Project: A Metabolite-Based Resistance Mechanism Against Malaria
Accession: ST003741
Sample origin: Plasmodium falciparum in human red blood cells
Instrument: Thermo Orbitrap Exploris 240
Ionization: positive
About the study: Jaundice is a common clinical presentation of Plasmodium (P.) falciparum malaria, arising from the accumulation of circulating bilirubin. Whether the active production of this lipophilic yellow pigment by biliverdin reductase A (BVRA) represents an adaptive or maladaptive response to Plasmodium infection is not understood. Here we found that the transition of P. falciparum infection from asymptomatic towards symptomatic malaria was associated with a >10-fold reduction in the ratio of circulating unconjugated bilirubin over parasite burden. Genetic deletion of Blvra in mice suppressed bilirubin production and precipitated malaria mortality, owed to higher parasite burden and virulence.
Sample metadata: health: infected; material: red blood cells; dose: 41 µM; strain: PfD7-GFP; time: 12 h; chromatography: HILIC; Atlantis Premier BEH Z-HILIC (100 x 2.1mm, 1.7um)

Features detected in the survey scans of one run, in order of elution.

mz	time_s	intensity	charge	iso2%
295.0251	578	3.5e5	-	-
239.0853	578	2.8e5	-	-
79.0210	578	2.7e5	-	-
88.0754	578	2.4e5	-	-
501.1915	579	4.0e5	-	-
734.7786	579	3.9e5	2	-
481.1953	579	3.2e5	-	-
312.1948	579	3.0e5	-	-
296.0230	579	2.0e5	-	-
247.1284	579	2.0e5	-	-
502.1851	579	1.7e5	-	-
239.1538	580	3.5e5	-	-
152.0365	580	3.4e5	-	-
539.1171	580	3.3e5	-	-
171.1489	580	3.1e5	-	-
541.1139	580	2.3e5	-	-
521.2410	580	2.0e5	-	-
279.0595	581	4.8e5	-	-
429.2004	581	1.8e5	-	-
732.3285	581	1.7e5	-	-
81.9765	581	1.3e5	-	-
265.1018	581	4.4e5	-	-
119.3019	581	3.9e5	-	-
99.0898	581	3.7e5	-	-
337.0495	581	2.5e5	-	-
119.3005	581	2.1e5	-	-
60.0275	581	2.0e5	-	-
79.7002	581	1.3e5	-	-
768.2132	582	4.5e5	-	-
242.0982	582	3.2e5	-	-
131.1177	582	2.6e5	-	-
854.8285	582	2.4e5	-	-
239.6748	582	1.6e5	-	-
239.0529	583	3.4e5	-	-
79.5900	583	2.7e5	-	-
336.0517	583	1.8e5	-	-
258.1092	584	2.9e5	-	-
745.7723	586	2.6e5	2	-
247.1284	586	2.1e5	-	-
518.1593	586	1.3e5	-	-
261.0779	587	1.2e5	-	-
128.0704	587	7.4e4	-	-
748.2750	588	2.3e5	-	-
83.0602	588	2.2e5	-	-
302.1140	588	1.9e5	-	-
629.2256	588	1.5e5	-	-
285.1386	588	1.3e5	-	-
104.0704	588	1.2e5	-	-
194.1170	588	1.2e5	-	-
262.0861	588	1.2e5	-	-
187.1261	588	6.5e4	-	-
521.1677	589	4.6e5	-	-
88.0755	589	2.1e5	-	-
537.1416	589	1.8e5	-	-
74.0961	589	1.5e5	-	-
556.1033	589	1.1e5	-	-
298.1538	589	9.7e4	-	-
360.0044	589	6.4e4	-	-
261.1305	589	6.4e4	-	-
523.1630	589	4.3e4	-	-
114.0660	590	3.5e5	-	-
299.0433	590	3.2e5	-	-
543.1494	590	1.1e5	-	-
559.1235	590	6.1e4	-	-
210.1096	590	5.9e4	-	-
132.0765	590	5.0e4	-	-
274.0381	590	4.7e4	-	-
315.0173	590	4.3e4	-	-
406.1314	591	1.4e5	1	-
279.6858	591	1.2e5	-	-
351.0567	591	8.9e4	-	-
422.1054	591	5.7e4	-	-
352.2453	591	4.8e4	-	-
173.0781	592	5.4e4	-	-
118.0860	593	3.6e5	-	-
194.1173	593	3.2e5	-	-
368.2192	593	7.2e4	-	-
247.1083	594	3.8e5	1	-
132.1017	594	3.6e5	-	-
76.0391	594	2.7e5	-	-
90.0547	594	2.5e5	-	-
154.1336	594	1.6e5	-	-
102.1275	594	1.5e5	-	-
129.1021	594	1.5e5	1	-
203.2227	594	1.0e5	-	-
199.1206	595	1.0e5	-	-
113.1071	595	3.7e5	-	-
115.1228	595	2.8e5	-	-
271.9811	595	5.4e4	-	-
472.2395	595	5.2e4	1	-
252.1438	596	1.2e5	-	-
198.1173	596	5.2e4	-	-
527.1416	597	1.2e5	-	-
162.1122	597	5.9e4	-	-
130.1588	598	3.1e5	-	-
148.0732	598	1.8e5	-	-
207.0139	599	3.0e5	1	10
359.0908	599	2.4e5	-	-
372.0443	599	2.3e5	1	-
350.0625	599	2.0e5	1	-
349.0647	599	1.7e5	1	41
152.0315	599	1.7e5	-	-
346.0564	599	1.0e5	-	-
373.0418	599	9.3e4	-	-
250.0949	599	8.3e4	-	-
517.1157	599	6.8e4	-	-
249.0014	599	4.9e4	-	-
300.0839	599	4.7e4	-	-
225.1264	600	4.1e5	1	6
315.1271	600	3.2e5	1	-
337.1090	600	2.4e5	1	-
371.0466	600	2.4e5	-	-
151.0475	600	1.9e5	-	-
496.1310	600	1.6e5	-	-
518.1130	600	1.2e5	-	-
505.1598	600	1.1e5	1	-
293.0839	600	9.3e4	-	-
234.1209	600	8.4e4	-	-
167.0214	600	7.9e4	-	-
293.1452	600	7.8e4	-	-
686.1647	600	6.6e4	1	-
539.0972	600	6.4e4	2	-
497.1281	600	6.2e4	-	-
521.1242	600	5.9e4	1	-
638.1943	600	5.1e4	-	-
708.1466	600	4.9e4	-	-
371.1952	600	4.8e4	-	-
503.1734	600	4.3e4	-	-
101.0707	601	2.3e5	-	-
495.1336	601	2.0e5	-	-
477.1609	601	1.8e5	1	-
492.1254	601	1.4e5	1	-
514.1072	601	1.3e5	1	-
331.0920	601	1.3e5	1	-
245.0201	601	1.2e5	-	-
682.1580	601	1.0e5	1	-
540.0953	601	9.4e4	1	-
499.1429	601	8.8e4	-	-
244.0223	601	8.6e4	-	-
685.1665	601	7.1e4	-	-
290.9652	601	6.3e4	-	-
387.0206	601	5.6e4	-	-
459.0161	601	5.2e4	-	-
191.1135	601	4.9e4	-	-
660.1763	601	4.3e4	-	-
147.0792	602	1.6e5	-	-
245.9930	602	1.0e5	-	-
375.0652	603	7.4e4	-	-
226.0496	603	5.4e4	-	-
353.0739	603	4.4e4	-	-
270.9832	605	4.5e4	-	-
90.9764	606	4.9e4	-	-
167.0125	607	1.9e5	-	-
130.1588	609	2.9e5	-	-
305.1240	609	4.4e4	-	-
347.0336	611	6.3e4	-	-
191.1387	611	4.5e4	-	-
192.9983	612	2.3e5	-	-
252.1439	612	7.4e4	-	-
231.0046	612	6.4e4	-	-
217.0129	612	4.6e4	-	-
87.0551	613	2.6e5	1	-
331.0597	613	1.7e5	-	-
344.0133	613	1.5e5	-	-
155.0425	613	1.5e5	-	-
322.0314	613	1.4e5	-	-
321.0335	613	1.1e5	-	-
318.0253	613	1.0e5	-	-
171.0164	613	9.2e4	-	-
325.0426	613	7.4e4	-	-
435.1143	613	6.5e4	-	-
116.0340	613	6.2e4	-	-
485.0948	613	6.0e4	-	-
212.0340	613	5.3e4	-	-
472.0605	613	5.3e4	-	-
497.0507	613	5.0e4	-	-
345.0108	613	4.8e4	-	-
498.0483	613	4.7e4	1	-
225.1265	614	3.0e5	1	-
75.1000	614	2.9e5	-	-
303.0608	614	1.5e5	1	-
343.0154	614	1.4e5	-	-
284.1062	614	1.1e5	-	-
434.1270	614	8.4e4	-	-
154.1337	614	6.4e4	-	-
88.0391	614	6.0e4	-	-
323.0289	614	4.6e4	-	-
247.1084	615	3.0e5	1	5
90.0547	615	2.1e5	-	-
537.1941	615	7.2e4	-	-
291.0144	615	4.5e4	-	-
504.2108	615	4.3e4	-	-
194.1173	616	3.0e5	-	-
294.0227	616	6.3e4	-	-
104.1068	616	5.3e4	-	-
316.0046	616	4.4e4	-	-
365.1049	617	8.8e4	-	-
110.0568	617	8.0e4	-	-
207.9747	617	4.9e4	-	-
146.1650	618	2.5e5	-	-
150.0135	618	1.0e5	-	-
165.9875	619	4.5e4	-	-
83.0602	619	1.6e5	-	-
277.0825	625	5.3e4	-	-
189.1343	628	1.3e5	-	-
195.1544	628	9.3e4	-	-
247.0574	629	1.3e5	-	-
130.1588	630	2.9e5	-	-
386.1124	630	4.3e4	-	-
231.0972	633	2.2e5	1	-
449.0661	635	9.4e4	1	-
593.3444	635	5.4e4	2	-
467.0298	635	5.0e4	-	-
433.0921	636	2.4e5	1	5
495.0626	636	4.9e4	-	-
255.1005	637	4.5e5	1	5
74.0954	637	2.0e5	-	-
427.0751	637	1.4e5	1	-
360.1495	637	1.4e5	1	-
381.0787	637	1.2e5	1	-
707.2204	637	6.6e4	1	-
445.0479	637	6.4e4	-	-
277.0823	637	4.4e4	-	-
323.1443	638	2.9e5	1	-
344.0905	638	1.1e5	1	-
345.1261	638	6.8e4	1	-
423.0634	639	7.0e4	1	25
485.0539	639	5.0e4	-	-
404.2132	640	4.4e4	-	-
217.0613	642	6.3e4	-	-
195.0794	643	4.6e5	1	5
90.9764	643	5.8e4	-	-
292.1022	644	7.4e4	1	-
274.0917	645	3.7e5	1	-
375.2231	645	2.8e5	1	-
314.0841	645	1.3e5	1	-
185.9831	649	4.8e5	-	-
159.0761	650	2.1e5	1	-
198.0846	651	2.7e5	1	-
220.0665	651	7.5e4	-	-
370.0516	652	8.8e4	-	-
130.0496	654	3.6e5	-	-
194.1172	654	2.7e5	-	-
214.0585	654	1.1e5	-	-
192.0240	656	4.4e5	-	-
142.9383	656	8.3e4	-	-
218.1244	657	2.8e5	1	-
277.0613	657	1.6e5	-	-
361.0588	657	1.1e5	-	-
311.9731	657	7.1e4	-	-
249.9853	657	4.3e4	-	-
373.0145	658	1.5e5	-	-
227.0335	658	9.6e4	-	-
247.1082	658	6.9e4	-	-
355.0419	658	6.2e4	-	-
431.0272	658	5.8e4	-	-
290.1342	658	5.1e4	-	-
502.0946	658	4.7e4	-	-
252.1438	658	4.5e4	-	-
351.1578	658	4.4e4	-	-
192.0239	659	4.5e5	1	-
102.0547	659	4.0e5	1	-
114.0660	659	2.9e5	-	-
352.0304	659	2.8e5	1	-
351.0326	659	2.8e5	1	39
194.1171	659	2.7e5	-	-
333.0599	659	2.4e5	1	-
374.0122	659	1.8e5	-	-
263.0822	659	1.5e5	1	-
495.0774	659	1.2e5	1	-
147.0762	659	1.1e5	-	-
480.1127	659	9.2e4	1	-
517.0591	659	9.0e4	1	-
170.0420	659	7.8e4	-	-
386.1585	659	6.1e4	-	-
375.0098	659	5.8e4	-	-
348.0244	659	5.3e4	-	-
470.9818	659	4.7e4	-	-
295.1131	660	5.6e4	-	-
186.0159	660	4.9e4	-	-
207.9979	661	1.2e5	-	-
233.1604	661	1.2e5	-	-
246.0041	661	7.6e4	-	-
365.1047	661	4.5e4	-	-
245.0062	662	4.8e4	-	-
238.0447	664	1.1e5	-	-
115.1227	665	3.3e5	-	-
397.2049	665	6.4e4	1	-
194.1172	666	4.6e5	-	-
130.1588	666	4.3e5	-	-
132.1016	666	4.3e5	-	-
144.1016	666	4.1e5	-	-
137.0455	666	2.6e5	-	-
261.0875	666	1.8e5	-	-
283.1429	666	1.8e5	-	-
241.1543	666	1.1e5	-	-
217.1042	666	1.1e5	-	-
160.1329	666	1.1e5	-	-
284.1634	666	9.1e4	-	-
229.1543	666	7.8e4	-	-
198.0522	666	5.3e4	-	-
297.1586	666	5.3e4	-	-
253.2635	666	4.5e4	-	-
116.1067	666	3.2e5	-	-
210.1961	666	2.1e5	1	-
159.1489	666	1.9e5	-	-
185.1645	666	9.3e4	-	-
98.0962	666	9.1e4	-	-
134.1173	666	5.8e4	-	-
388.3164	666	5.6e4	-	-
171.1854	666	5.4e4	-	-
231.0971	666	5.2e4	-	-
260.0266	666	4.6e4	-	-
96.0806	666	4.3e4	-	-
102.1275	667	4.4e5	1	-
114.0911	667	3.9e5	-	-
112.0948	667	2.9e5	-	-
156.1493	667	2.7e5	-	-
100.1119	667	2.6e5	1	-
157.1333	667	2.5e5	-	-
284.2063	667	2.3e5	1	-
616.1755	667	2.2e5	1	10
240.1802	667	2.2e5	1	-
144.1381	667	2.1e5	-	-
145.1697	667	2.0e5	-	-
117.1384	667	1.9e5	-	-
158.1649	667	1.5e5	-	-
118.1224	667	1.2e5	-	-
141.1384	667	1.1e5	-	-
116.1261	667	1.1e5	-	-
708.5104	667	9.9e4	1	-
212.2118	667	8.5e4	-	-
328.2324	667	7.1e4	-	-
186.1962	667	6.7e4	-	-
87.0915	667	6.5e4	-	-
89.1071	667	6.1e4	-	-
364.3415	667	5.9e4	-	-
332.1382	667	5.5e4	-	-
408.3678	667	5.1e4	1	-
322.2583	667	4.8e4	-	-
296.2427	667	4.3e4	-	-
194.1172	675	3.7e5	-	-
369.0754	676	1.9e5	1	11
392.1514	676	1.2e5	1	-
385.0494	676	6.0e4	-	-
375.3211	677	1.5e5	-	-
364.1202	677	7.1e4	-	-
482.4043	677	6.3e4	-	-
676.1587	677	5.0e4	-	-
654.1768	677	4.8e4	-	-
374.3008	678	1.3e5	-	-
288.1009	678	8.8e4	-	-
397.2187	678	5.7e4	-	-
194.1173	678	3.8e5	-	-
309.0884	678	1.0e5	-	-
374.0363	678	5.3e4	-	-
364.0104	678	5.3e4	-	-
346.0465	679	3.0e5	1	7
615.1739	679	1.8e5	-	-
352.0545	679	1.7e5	1	-
76.0391	679	1.6e5	-	-
637.1560	679	1.2e5	1	-
409.1535	679	8.0e4	1	-
283.1431	679	8.0e4	-	-
346.0376	679	6.5e4	-	-
659.1381	679	5.0e4	-	-
206.6532	680	1.1e5	-	-
365.0079	680	6.5e4	-	-
179.0482	680	5.6e4	-	-
118.0861	681	4.2e5	-	-
85.0758	681	1.1e5	-	-
368.0284	681	6.7e4	-	-
146.1649	682	2.4e5	1	-
309.1288	689	1.2e5	1	-
252.1074	689	1.2e5	-	-
374.2392	689	4.4e4	-	-
194.1172	691	3.5e5	-	-
457.1680	692	2.5e5	1	10
474.1030	694	2.6e5	1	-
233.6545	694	5.4e4	2	-
255.1448	694	4.6e4	-	-
393.3385	698	4.6e4	-	-
184.9852	699	4.2e5	1	-
130.1588	699	3.9e5	-	-
118.0860	699	3.8e5	-	-
69.0446	699	8.5e4	-	-
173.0782	699	6.2e4	-	-
526.4304	699	4.7e4	-	-
375.2232	703	5.0e4	-	-
380.3365	703	4.8e4	-	-
357.2274	703	4.6e4	-	-
184.9852	703	4.2e5	-	-
370.2461	703	6.2e4	-	-
890.7635	703	4.5e4	-	-
76.0391	704	1.7e5	-	-
411.2959	704	8.0e4	1	-
215.1479	704	5.9e4	-	-
468.3887	704	5.4e4	-	-
424.3626	704	5.3e4	-	-
379.2308	704	5.2e4	-	-
